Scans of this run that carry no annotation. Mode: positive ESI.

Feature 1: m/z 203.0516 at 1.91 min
[143.094, 100]
[185.097, 56]
[83.002, 16]
[113.149, 11]
[157.100, 4]
[174.904, 2]
[63.006, 2]

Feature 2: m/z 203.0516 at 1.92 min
[158.154, 100]
[88.108, 55]
[143.139, 43]
[185.084, 40]
[172.143, 39]
[133.078, 9]
[83.051, 5]
[160.126, 5]
[141.181, 4]
[113.093, 2]
[146.001, 2]
[142.065, 2]
[127.170, 1]

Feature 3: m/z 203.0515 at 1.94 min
[158.117, 100]
[172.106, 94]
[116.102, 70]
[115.122, 23]
[143.183, 18]
[185.111, 13]
[175.119, 4]
[160.038, 4]
[121.127, 4]
[159.093, 4]
[140.095, 3]
[172.872, 2]
[130.116, 1]

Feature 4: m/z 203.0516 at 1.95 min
[172.126, 100]
[158.128, 73]
[116.130, 54]
[133.154, 38]
[100.115, 29]
[185.149, 24]
[143.083, 13]
[186.146, 9]
[175.200, 3]
[159.187, 2]
[171.071, 1]
[160.198, 1]
[188.125, 1]

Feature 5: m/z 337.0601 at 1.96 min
[203.075, 100]
[247.097, 93]
[204.003, 69]
[217.065, 63]
[279.102, 59]
[175.056, 22]
[233.076, 21]
[291.116, 13]
[221.064, 12]
[293.089, 11]
[132.052, 10]
[275.115, 7]
[138.035, 7]
[146.042, 4]
[178.022, 4]
[319.119, 3]
[160.039, 3]
[278.293, 3]
[277.075, 3]
[235.115, 2]
[279.842, 2]
[261.058, 2]
[213.065, 2]
[190.006, 2]
[205.078, 2]
[229.065, 2]
[231.090, 1]
[249.157, 1]
[189.070, 1]
[191.124, 1]
[187.066, 1]
[248.181, 1]

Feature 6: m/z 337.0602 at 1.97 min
[203.075, 100]
[247.114, 90]
[204.005, 74]
[217.071, 64]
[279.122, 60]
[175.076, 23]
[233.081, 19]
[291.126, 14]
[221.102, 12]
[293.135, 11]
[275.114, 8]
[132.049, 7]
[138.084, 7]
[146.053, 5]
[178.095, 4]
[235.127, 3]
[160.076, 3]
[213.087, 3]
[204.991, 2]
[319.224, 2]
[277.109, 2]
[278.097, 2]
[261.181, 2]
[248.062, 2]
[189.045, 2]
[190.053, 2]
[229.086, 1]
[191.097, 1]
[218.128, 1]
[280.187, 1]
[231.180, 1]
[249.197, 1]

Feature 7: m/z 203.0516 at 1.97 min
[172.111, 100]
[158.160, 74]
[185.078, 65]
[100.102, 49]
[116.110, 46]
[133.146, 32]
[115.140, 29]
[143.073, 24]
[88.105, 22]
[186.135, 18]
[125.125, 14]
[70.088, 6]
[144.027, 3]
[83.112, 2]
[160.196, 2]
[129.170, 2]
[156.174, 1]
[146.126, 1]
[172.803, 1]

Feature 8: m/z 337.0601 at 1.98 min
[203.094, 100]
[247.101, 93]
[204.022, 72]
[217.060, 68]
[279.118, 65]
[175.068, 23]
[233.044, 20]
[291.109, 14]
[293.168, 13]
[221.098, 12]
[132.023, 9]
[138.074, 7]
[275.125, 7]
[146.032, 4]
[178.024, 4]
[319.089, 3]
[160.114, 3]
[235.108, 3]
[213.098, 3]
[277.142, 3]
[248.112, 2]
[189.095, 2]
[218.039, 2]
[278.118, 2]
[205.018, 2]
[191.138, 2]
[231.132, 2]
[280.099, 2]
[261.130, 2]
[190.126, 1]
[229.100, 1]
[147.124, 1]
[187.061, 1]

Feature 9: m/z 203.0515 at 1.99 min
[100.097, 100]
[172.152, 90]
[185.137, 86]
[143.125, 85]
[158.169, 65]
[133.170, 23]
[175.085, 15]
[83.096, 12]
[144.143, 7]
[186.204, 7]
[157.076, 5]
[113.059, 4]
[172.949, 2]
[101.970, 2]
[90.023, 1]

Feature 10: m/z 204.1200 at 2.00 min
[85.024, 100]
[145.046, 86]
[60.080, 14]
[144.138, 7]

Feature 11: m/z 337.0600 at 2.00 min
[203.068, 100]
[247.087, 93]
[203.988, 75]
[217.070, 64]
[279.093, 63]
[175.051, 24]
[233.071, 21]
[291.101, 15]
[221.081, 12]
[293.121, 11]
[132.024, 8]
[138.068, 7]
[275.120, 6]
[146.063, 4]
[160.172, 4]
[248.118, 4]
[178.009, 4]
[319.137, 3]
[204.956, 3]
[277.180, 3]
[278.103, 3]
[235.088, 3]
[280.113, 2]
[213.110, 2]
[218.058, 2]
[190.034, 2]
[261.186, 2]
[189.089, 1]
[249.147, 1]
[187.112, 1]
[176.072, 1]
[292.252, 1]
[191.110, 1]

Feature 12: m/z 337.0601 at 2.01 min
[203.109, 100]
[247.122, 91]
[204.026, 72]
[217.061, 66]
[279.112, 62]
[175.079, 25]
[233.090, 21]
[291.122, 14]
[221.088, 13]
[293.160, 12]
[138.105, 10]
[132.027, 8]
[275.110, 6]
[146.048, 4]
[178.043, 4]
[235.107, 4]
[277.109, 4]
[319.178, 3]
[213.162, 3]
[160.081, 3]
[278.124, 3]
[261.164, 2]
[205.095, 2]
[190.019, 2]
[248.139, 2]
[280.114, 2]
[189.068, 2]
[229.087, 2]
[176.143, 1]
[218.080, 1]
[249.178, 1]
[174.123, 1]
[269.023, 1]

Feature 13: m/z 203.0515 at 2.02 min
[143.017, 100]
[184.884, 67]
[100.063, 36]
[158.087, 35]
[175.079, 10]
[82.958, 9]
[129.153, 7]
[81.056, 6]
[113.018, 6]
[161.149, 5]
[186.174, 4]
[167.040, 3]
[121.019, 3]
[141.046, 3]
[150.031, 2]

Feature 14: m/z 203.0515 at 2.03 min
[172.206, 100]
[143.099, 90]
[185.102, 76]
[116.159, 36]
[150.115, 8]
[113.091, 8]
[128.158, 7]
[145.110, 5]
[142.114, 5]
[63.016, 4]
[144.000, 4]
[170.882, 3]
[186.224, 3]
[103.141, 3]
[80.973, 2]

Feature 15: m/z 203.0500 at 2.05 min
[143.051, 100]
[172.219, 94]
[185.158, 73]
[116.119, 44]
[158.136, 32]
[133.118, 29]
[126.138, 26]
[115.124, 16]
[128.128, 11]
[81.023, 8]
[113.142, 8]
[138.882, 7]
[146.114, 5]
[167.206, 5]
[173.084, 3]
[117.995, 1]

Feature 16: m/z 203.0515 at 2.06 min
[143.016, 100]
[172.169, 91]
[185.176, 82]
[83.038, 25]
[188.109, 23]
[158.194, 21]
[133.154, 10]
[173.102, 7]
[186.155, 7]
[95.091, 6]
[175.090, 4]
[70.056, 3]
[160.109, 3]

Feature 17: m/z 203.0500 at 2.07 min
[185.098, 100]
[143.084, 99]
[158.152, 60]
[100.127, 49]
[146.087, 23]
[113.120, 19]
[128.153, 15]
[115.124, 15]
[186.145, 15]
[82.911, 6]
[159.174, 4]
[150.187, 4]
[157.016, 2]

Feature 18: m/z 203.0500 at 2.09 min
[143.106, 100]
[172.223, 78]
[185.107, 77]
[116.105, 40]
[133.147, 29]
[83.007, 24]
[186.240, 19]
[175.087, 19]
[70.104, 17]
[113.117, 16]
[171.195, 10]
[146.081, 6]
[186.842, 2]

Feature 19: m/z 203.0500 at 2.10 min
[143.064, 100]
[172.132, 86]
[185.044, 78]
[100.125, 71]
[116.112, 55]
[158.175, 31]
[125.169, 21]
[115.143, 15]
[186.197, 12]
[126.163, 7]
[188.106, 6]
[168.186, 4]
[144.150, 3]
[159.121, 2]
[173.000, 2]
[129.019, 2]

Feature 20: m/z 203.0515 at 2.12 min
[143.133, 100]
[172.209, 56]
[185.134, 31]
[186.180, 16]
[88.124, 15]
[159.120, 8]
[147.121, 8]
[175.078, 8]
[162.052, 5]
[160.185, 4]
[157.126, 4]
[113.131, 3]
[141.038, 3]
[59.934, 3]
[102.075, 2]
[107.141, 2]
[114.035, 2]
[183.988, 2]
[173.068, 2]
[79.100, 1]

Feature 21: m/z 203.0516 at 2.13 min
[143.109, 100]
[172.175, 48]
[185.155, 48]
[126.079, 31]
[158.193, 31]
[88.126, 19]
[186.172, 17]
[160.179, 7]
[115.137, 7]
[141.090, 3]
[98.019, 3]
[150.159, 3]
[157.142, 3]
[83.012, 3]
[165.006, 2]
[141.984, 1]
[159.183, 1]

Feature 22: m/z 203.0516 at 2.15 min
[185.121, 100]
[172.180, 78]
[143.044, 66]
[158.154, 36]
[125.143, 19]
[133.062, 15]
[175.111, 14]
[186.043, 12]
[83.102, 12]
[160.157, 7]
[150.134, 7]
[130.161, 7]
[147.083, 7]
[129.174, 5]
[131.100, 4]
[161.188, 2]
[104.087, 2]

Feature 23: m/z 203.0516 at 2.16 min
[185.152, 100]
[143.038, 75]
[158.124, 69]
[116.151, 47]
[172.136, 38]
[160.141, 14]
[115.099, 9]
[185.970, 5]
[126.140, 4]
[147.163, 3]
[123.007, 2]
[150.182, 2]

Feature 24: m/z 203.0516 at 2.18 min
[185.157, 100]
[158.137, 100]
[143.176, 91]
[172.086, 86]
[100.132, 27]
[133.159, 20]
[175.110, 18]
[125.159, 15]
[82.971, 10]
[131.104, 10]
[90.079, 7]
[160.201, 7]
[129.023, 5]
[183.148, 5]
[173.179, 4]
[187.170, 4]
[150.185, 3]
[140.049, 3]
[146.999, 3]
[144.873, 2]
[183.841, 2]
[72.050, 2]

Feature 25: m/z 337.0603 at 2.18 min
[203.068, 100]
[247.105, 89]
[204.021, 68]
[217.091, 66]
[279.138, 63]
[175.061, 23]
[233.093, 20]
[221.089, 13]
[293.152, 12]
[291.108, 11]
[132.036, 8]
[138.097, 7]
[275.113, 6]
[146.054, 5]
[178.021, 5]
[235.112, 4]
[160.040, 3]
[277.092, 3]
[213.087, 3]
[278.083, 3]
[261.086, 2]
[319.162, 2]
[189.085, 2]
[190.096, 2]
[248.036, 2]
[229.170, 1]
[187.082, 1]
[205.036, 1]
[249.128, 1]

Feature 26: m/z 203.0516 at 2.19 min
[185.197, 100]
[158.184, 82]
[172.156, 71]
[143.085, 43]
[175.169, 34]
[133.162, 32]
[126.151, 27]
[116.094, 22]
[150.194, 12]
[113.051, 6]
[115.114, 5]
[134.101, 4]
[83.004, 3]
[147.177, 3]
[161.083, 2]
[146.190, 2]

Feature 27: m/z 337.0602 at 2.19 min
[203.116, 100]
[247.142, 90]
[204.038, 66]
[217.061, 64]
[279.151, 63]
[175.088, 23]
[233.113, 18]
[221.094, 12]
[293.150, 11]
[291.144, 10]
[132.042, 7]
[138.100, 7]
[275.121, 7]
[146.048, 5]
[178.123, 4]
[160.086, 3]
[235.093, 3]
[205.116, 3]
[319.189, 3]
[278.122, 2]
[213.127, 2]
[277.136, 2]
[261.154, 2]
[190.112, 2]
[189.138, 2]
[229.113, 1]
[231.119, 1]
[248.180, 1]
[217.995, 1]
[249.150, 1]
[191.096, 1]
[174.153, 1]

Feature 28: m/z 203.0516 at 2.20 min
[185.211, 100]
[143.154, 67]
[158.197, 64]
[133.176, 50]
[116.113, 19]
[186.178, 11]
[171.052, 10]
[159.145, 9]
[115.097, 9]
[113.083, 7]
[175.068, 7]
[144.065, 6]
[114.003, 4]
[157.100, 4]
[145.983, 3]
[105.106, 2]

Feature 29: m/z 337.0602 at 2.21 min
[203.108, 100]
[247.134, 85]
[204.034, 71]
[217.106, 64]
[279.144, 64]
[175.102, 22]
[233.064, 18]
[221.076, 12]
[293.160, 11]
[291.115, 10]
[132.067, 9]
[138.123, 8]
[275.159, 7]
[146.082, 4]
[235.150, 4]
[177.966, 4]
[160.105, 3]
[278.238, 3]
[319.164, 3]
[277.153, 2]
[213.085, 2]
[261.043, 2]
[189.133, 2]
[248.208, 2]
[205.061, 2]
[190.128, 2]
[191.120, 1]
[231.194, 1]
[229.126, 1]
[218.065, 1]

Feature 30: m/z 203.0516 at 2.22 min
[185.078, 100]
[172.215, 67]
[143.104, 47]
[160.208, 13]
[175.125, 7]
[114.084, 6]
[111.992, 5]
[186.171, 5]
[121.108, 5]
[130.091, 4]
[161.096, 3]
[129.147, 2]

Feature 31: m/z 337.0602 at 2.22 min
[203.058, 100]
[247.104, 92]
[204.008, 74]
[217.042, 66]
[279.112, 63]
[175.081, 25]
[233.065, 21]
[221.079, 12]
[293.107, 11]
[291.123, 11]
[138.108, 8]
[132.025, 7]
[275.123, 7]
[178.076, 4]
[146.020, 4]
[235.087, 3]
[160.085, 3]
[213.065, 3]
[278.101, 2]
[277.200, 2]
[204.990, 2]
[319.209, 2]
[189.072, 2]
[261.089, 2]
[189.957, 2]
[248.167, 2]
[231.046, 1]
[218.059, 1]
[191.026, 1]
[229.052, 1]
[249.225, 1]
[187.107, 1]
[174.072, 1]

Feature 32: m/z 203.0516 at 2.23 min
[185.062, 100]
[143.130, 77]
[100.134, 72]
[172.127, 61]
[126.134, 60]
[158.090, 57]
[133.145, 31]
[188.065, 23]
[186.207, 16]
[160.166, 12]
[175.173, 11]
[144.071, 10]
[127.135, 9]
[131.988, 8]
[161.065, 7]
[72.072, 7]
[89.923, 6]
[121.067, 5]
[112.953, 5]
[128.133, 5]
[93.126, 4]
[158.951, 4]

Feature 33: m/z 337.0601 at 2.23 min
[203.093, 100]
[247.111, 91]
[204.020, 72]
[217.095, 67]
[279.106, 65]
[175.057, 24]
[233.085, 21]
[293.142, 12]
[221.177, 11]
[291.068, 11]
[132.035, 7]
[138.100, 7]
[275.151, 7]
[146.037, 5]
[178.005, 4]
[160.131, 4]
[235.166, 3]
[213.056, 3]
[277.057, 3]
[319.199, 2]
[278.124, 2]
[189.078, 2]
[205.029, 2]
[190.014, 2]
[261.105, 2]
[229.057, 1]
[248.047, 1]
[249.164, 1]
[191.085, 1]
[280.116, 1]

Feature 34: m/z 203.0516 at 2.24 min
[185.014, 100]
[100.138, 81]
[143.085, 58]
[172.150, 58]
[158.170, 41]
[175.147, 28]
[126.127, 25]
[159.184, 16]
[186.170, 14]
[115.127, 13]
[128.124, 10]
[133.114, 10]
[170.922, 8]
[161.081, 5]
[172.785, 3]
[167.200, 3]
[89.088, 2]
[72.101, 2]
[130.996, 1]
[146.095, 1]
[184.169, 1]

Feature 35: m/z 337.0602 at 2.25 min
[203.101, 100]
[247.154, 87]
[204.024, 74]
[279.125, 63]
[217.110, 62]
[175.109, 23]
[233.087, 21]
[221.110, 11]
[293.164, 11]
[291.106, 10]
[132.054, 8]
[138.084, 7]
[275.133, 6]
[178.167, 5]
[235.182, 4]
[146.072, 4]
[213.085, 3]
[278.207, 3]
[160.088, 3]
[319.140, 2]
[205.084, 2]
[261.142, 2]
[277.091, 2]
[189.134, 2]
[190.058, 1]
[229.173, 1]
[248.186, 1]
[280.141, 1]

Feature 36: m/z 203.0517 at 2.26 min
[185.107, 100]
[143.163, 55]
[172.209, 53]
[116.129, 44]
[158.195, 26]
[88.121, 23]
[133.109, 23]
[175.204, 23]
[115.149, 13]
[186.080, 10]
[159.078, 9]
[160.070, 6]
[113.059, 5]
[171.151, 4]
[183.173, 4]
[167.035, 4]
[161.020, 4]
[184.183, 3]
[90.009, 3]
[188.199, 3]
[130.157, 3]
[80.966, 3]
[118.073, 2]
[70.063, 2]
[144.976, 2]
[83.115, 1]
[150.115, 1]

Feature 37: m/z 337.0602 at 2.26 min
[203.088, 100]
[247.128, 82]
[204.016, 65]
[217.080, 62]
[279.124, 58]
[175.073, 24]
[233.088, 18]
[221.062, 12]
[293.166, 11]
[291.109, 9]
[138.090, 8]
[132.039, 7]
[275.104, 5]
[178.034, 4]
[146.060, 4]
[319.101, 3]
[235.077, 3]
[160.072, 3]
[213.044, 2]
[277.167, 2]
[189.096, 2]
[205.055, 2]
[278.054, 2]
[190.030, 2]
[261.197, 2]
[229.138, 1]
[249.115, 1]
[191.104, 1]
[187.075, 1]
[247.992, 1]
[231.117, 1]

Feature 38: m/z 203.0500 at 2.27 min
[185.183, 100]
[143.093, 87]
[158.170, 63]
[116.155, 45]
[159.155, 32]
[175.130, 31]
[133.135, 30]
[126.098, 28]
[186.080, 15]
[129.171, 10]
[83.025, 7]
[146.085, 7]
[72.086, 6]
[131.076, 4]
[161.163, 4]
[144.179, 4]
[150.079, 2]
[90.081, 2]
[132.133, 2]
[157.180, 2]
[184.059, 1]
[139.131, 1]

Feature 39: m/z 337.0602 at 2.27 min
[203.104, 100]
[247.123, 88]
[204.016, 68]
[279.129, 61]
[217.082, 61]
[175.073, 25]
[233.086, 20]
[221.082, 12]
[293.164, 12]
[291.092, 10]
[132.067, 7]
[275.122, 7]
[138.105, 7]
[178.064, 4]
[146.057, 4]
[160.102, 4]
[235.126, 3]
[213.120, 2]
[319.137, 2]
[277.111, 2]
[278.142, 2]
[261.099, 2]
[205.041, 2]
[191.138, 2]
[190.102, 2]
[189.146, 1]
[229.121, 1]
[231.273, 1]
[249.166, 1]

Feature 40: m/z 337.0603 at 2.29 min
[203.128, 100]
[247.149, 81]
[204.048, 71]
[217.104, 63]
[279.145, 58]
[175.080, 20]
[233.106, 20]
[221.109, 11]
[293.173, 11]
[291.145, 9]
[132.070, 8]
[138.123, 7]
[275.155, 6]
[146.061, 5]
[178.053, 4]
[235.131, 3]
[160.061, 3]
[319.187, 2]
[278.201, 2]
[190.028, 2]
[213.111, 2]
[261.203, 2]
[277.099, 2]
[205.218, 2]
[189.092, 2]
[229.024, 1]
[187.081, 1]
[191.160, 1]
[174.076, 1]
[231.219, 1]
[248.173, 1]
[249.172, 1]

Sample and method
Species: Homo sapiens
Acquired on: LTQ Orbitrap Velos (Thermo Scientific)
Preparation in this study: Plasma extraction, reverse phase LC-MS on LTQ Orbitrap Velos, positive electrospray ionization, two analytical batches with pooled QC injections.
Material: maternal plasma
Title: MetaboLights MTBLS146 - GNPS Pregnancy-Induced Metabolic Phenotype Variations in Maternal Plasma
